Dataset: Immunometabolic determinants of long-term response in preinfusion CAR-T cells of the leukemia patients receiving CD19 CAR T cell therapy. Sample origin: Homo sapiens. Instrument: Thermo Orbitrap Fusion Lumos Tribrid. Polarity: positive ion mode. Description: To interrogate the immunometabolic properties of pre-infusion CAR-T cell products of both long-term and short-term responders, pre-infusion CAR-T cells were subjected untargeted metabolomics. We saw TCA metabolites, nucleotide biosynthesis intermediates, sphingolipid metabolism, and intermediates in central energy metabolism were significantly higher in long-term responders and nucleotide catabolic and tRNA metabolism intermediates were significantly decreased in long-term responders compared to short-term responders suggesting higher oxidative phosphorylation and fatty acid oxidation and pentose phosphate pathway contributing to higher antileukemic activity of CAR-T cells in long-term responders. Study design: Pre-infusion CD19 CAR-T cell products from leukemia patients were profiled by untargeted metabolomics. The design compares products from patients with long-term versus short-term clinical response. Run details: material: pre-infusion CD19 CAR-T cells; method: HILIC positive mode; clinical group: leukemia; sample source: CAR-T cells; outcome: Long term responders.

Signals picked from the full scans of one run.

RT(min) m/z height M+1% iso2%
2.92 158.0924 1.4e5 - -
2.93 414.9897 1.0e5 - -
2.95 123.0803 6.6e5 - -
2.95 100.1120 9.7e4 - -
2.95 113.1072 7.2e5 9 -
2.96 88.0756 9.5e5 - -
2.97 114.0912 7.2e5 - -
2.97 151.1230 1.0e5 - -
2.97 196.1261 9.7e4 - -
2.97 186.1489 9.7e4 - -
2.98 121.0841 1.1e5 - -
2.98 84.0555 1.1e5 - -
3.00 139.0501 2.1e5 - -
3.00 300.2019 1.1e5 - -
3.01 123.0916 1.9e5 - -
3.02 114.0912 8.1e5 - -
3.02 178.2859 3.4e5 - -
3.03 202.2274 1.2e5 - -
3.04 145.0972 3.9e5 - -
3.04 101.0345 2.9e5 - -
3.04 86.0838 2.7e5 - -
3.04 153.1135 1.3e5 - -
3.04 130.1589 8.1e5 - -
3.04 113.1072 7.4e5 - -
3.04 126.9719 9.9e4 - -
3.05 88.0756 9.8e5 - -
3.05 178.1227 2.2e5 - -
3.05 96.0555 1.3e5 - -
3.05 153.1386 1.1e5 - -
3.05 202.2053 1.1e5 - -
3.05 772.5847 1.0e5 - -
3.05 757.5568 9.3e4 - -
3.06 759.5725 5.1e5 - -
3.06 207.1379 1.0e5 - -
3.07 138.0912 6.6e5 14 -
3.07 122.1012 1.1e5 - -
3.08 97.0759 1.0e6 - -
3.09 114.0912 7.8e5 - -
3.09 124.0523 6.4e5 - -
3.09 178.2825 4.5e5 - -
3.09 214.1801 9.6e4 - -
3.10 122.0993 1.0e5 - -
3.11 113.1072 6.9e5 - -
3.11 116.0898 1.1e5 - -
3.12 186.2118 9.7e4 - -
3.13 120.0807 8.9e5 - -
3.13 175.0978 1.1e5 - -
3.13 200.0929 9.5e4 - -
3.14 186.2315 1.1e5 - -
3.15 202.1084 2.5e5 - -
3.15 746.5689 1.7e5 - -
3.15 176.0931 1.5e5 - -
3.15 155.9741 1.4e5 - -
3.15 204.1242 1.3e5 - -
3.15 81.0446 1.0e6 - -
3.15 163.0977 4.9e5 - -
3.16 99.0552 1.1e6 - -
3.17 88.0756 9.5e5 - -
3.17 218.0924 1.2e5 - -
3.18 244.2636 1.6e5 - -
3.19 123.0552 6.1e5 - -
3.19 707.5415 1.5e5 - -
3.19 202.2053 1.1e5 - -
3.20 101.0709 8.3e5 - -
3.20 97.0759 8.0e5 - -
3.20 114.0912 7.1e5 - -
3.20 115.1229 2.0e5 - -
3.20 704.5224 1.1e5 - -
3.21 96.0555 9.7e4 - -
3.23 141.1021 1.1e5 - -
3.24 111.0552 2.9e5 - -
3.25 97.0759 1.0e6 - -
3.25 139.1229 5.1e5 - -
3.25 127.0977 9.4e4 - -
3.26 114.0912 6.4e5 - -
3.26 80.0494 4.0e5 - -
3.26 230.2480 1.7e5 - -
3.26 730.5381 1.6e5 - -
3.28 101.0709 1.0e6 - -
3.28 99.0552 8.9e5 - -
3.29 101.0345 1.5e5 - -
3.33 123.0804 6.4e5 - -
3.33 178.2840 4.2e5 - -
3.33 706.5379 4.0e5 - -
3.33 186.2315 9.4e4 - -
3.33 136.0869 2.0e5 - -
3.33 179.0928 1.3e5 - -
3.33 96.0555 9.5e4 - -
3.35 101.0709 9.6e5 - -
3.35 113.1072 7.1e5 - -
3.35 112.0868 2.5e5 - -
3.35 137.0821 1.9e5 - -
3.35 202.2274 1.3e5 - -
3.35 177.1386 1.2e5 - -
3.35 365.1451 9.9e4 - -
3.35 122.0986 9.8e4 - -
3.35 438.3791 9.6e4 - -
3.37 102.1277 3.5e5 - -
3.40 130.1589 1.0e6 - -
3.41 178.2858 1.2e5 - -
3.41 156.1131 6.1e5 - -
3.42 281.0767 9.6e4 - -
3.45 88.0505 4.0e5 - -
3.46 88.0756 7.9e5 - -
3.46 106.0650 1.2e5 - -
3.47 162.0086 1.0e5 - -
3.48 179.0353 1.1e5 - -
3.50 83.0603 1.1e6 - -
3.50 101.0709 9.9e5 - -
3.56 101.0709 1.0e6 - -
3.56 163.0977 2.0e5 - -
3.56 98.0793 1.3e5 - -
3.56 119.0815 1.1e5 - -
3.59 110.0712 3.0e5 - -
3.59 140.0817 2.6e5 - -
3.59 122.0712 2.2e5 - -
3.59 137.0809 1.1e5 - -
3.60 88.0756 5.3e5 - -
3.62 118.0862 4.7e5 - -
3.64 371.1012 1.0e5 - -
3.64 282.2792 4.7e5 - -
3.64 482.4051 9.5e4 - -
3.65 83.0603 8.6e5 7 -
3.65 138.0912 4.9e5 - -
3.67 198.1853 1.1e5 - -
3.68 300.2899 3.7e5 - -
3.68 232.9982 2.1e5 - -
3.68 283.2826 1.2e5 - -
3.71 139.9878 6.9e5 - -
3.73 83.0603 8.9e5 - -
3.76 90.0549 1.3e5 - -
3.77 202.2274 9.5e4 - -
3.78 186.2312 9.9e4 - -
3.79 178.2828 2.6e5 - -
3.79 301.2933 9.9e4 - -
3.79 537.8791 9.8e4 - -
3.82 83.0603 7.9e5 - -
3.83 721.5069 1.9e5 - -
3.86 124.0523 5.2e5 - -
3.86 114.1025 2.3e5 - -
3.89 790.5737 1.0e5 - -
3.90 793.5932 1.4e5 - -
3.90 676.5472 9.6e4 - -
3.91 139.9878 7.2e5 - -
3.93 113.1072 5.5e5 - -
3.94 286.0729 3.2e5 - -
3.95 214.9875 6.4e5 - -
3.95 101.0709 5.9e5 - -
3.96 178.2828 3.3e5 - -
3.96 792.5898 2.5e5 - -
3.98 83.0603 7.6e5 - -
4.00 766.5744 5.3e5 53 -
4.00 795.6088 3.2e5 - -
4.01 116.1433 9.5e4 - -
4.03 794.6052 5.9e5 - -
4.03 196.0040 1.1e5 - -
4.03 155.9741 1.1e5 - -
4.03 202.2273 1.1e5 - -
4.03 394.1529 9.5e4 - -
4.04 797.6244 1.3e5 - -
4.04 160.1331 1.1e5 - -
4.07 796.6201 2.5e5 - -
4.07 204.9948 4.2e5 - -
4.07 199.9991 3.0e5 - -
4.10 115.0865 6.4e5 - -
4.11 373.9630 1.2e5 - -
4.13 768.5896 7.9e5 49 -
4.13 178.2857 4.7e5 - -
4.13 138.0912 3.9e5 - -
4.13 796.5836 2.2e5 56 -
4.13 86.9518 9.5e4 - -
4.14 780.5534 5.5e5 46 -
4.14 178.2828 3.5e5 - -
4.14 742.5744 1.1e5 - -
4.15 113.1072 6.1e5 - -
4.17 798.5993 1.7e5 - -
4.18 74.0964 1.1e6 - -
4.18 202.2273 1.0e5 - -
4.20 165.9653 3.3e5 - -
4.20 205.0036 1.4e5 - -
4.21 98.0712 4.2e5 - -
4.21 771.6083 1.0e5 - -
4.21 377.2285 9.9e4 - -
4.22 716.5589 1.3e5 - -
4.23 206.9918 2.6e5 - -
4.23 87.3996 1.8e5 - -
4.23 612.1827 1.3e5 - -
4.23 87.4014 1.1e5 - -
4.24 163.9683 5.3e5 - -
4.24 744.5904 2.6e5 54 -
4.24 186.9931 2.2e5 - -
4.24 162.9688 1.3e5 - -
4.24 306.0053 1.3e5 - -
4.24 87.1757 1.2e5 - -
4.24 138.0427 1.1e5 - -
4.25 754.5373 2.2e5 - -
4.25 774.5430 1.6e5 - -
4.25 410.3743 1.3e5 - -
4.26 83.0603 7.2e5 - -
4.26 776.5577 1.5e5 - -
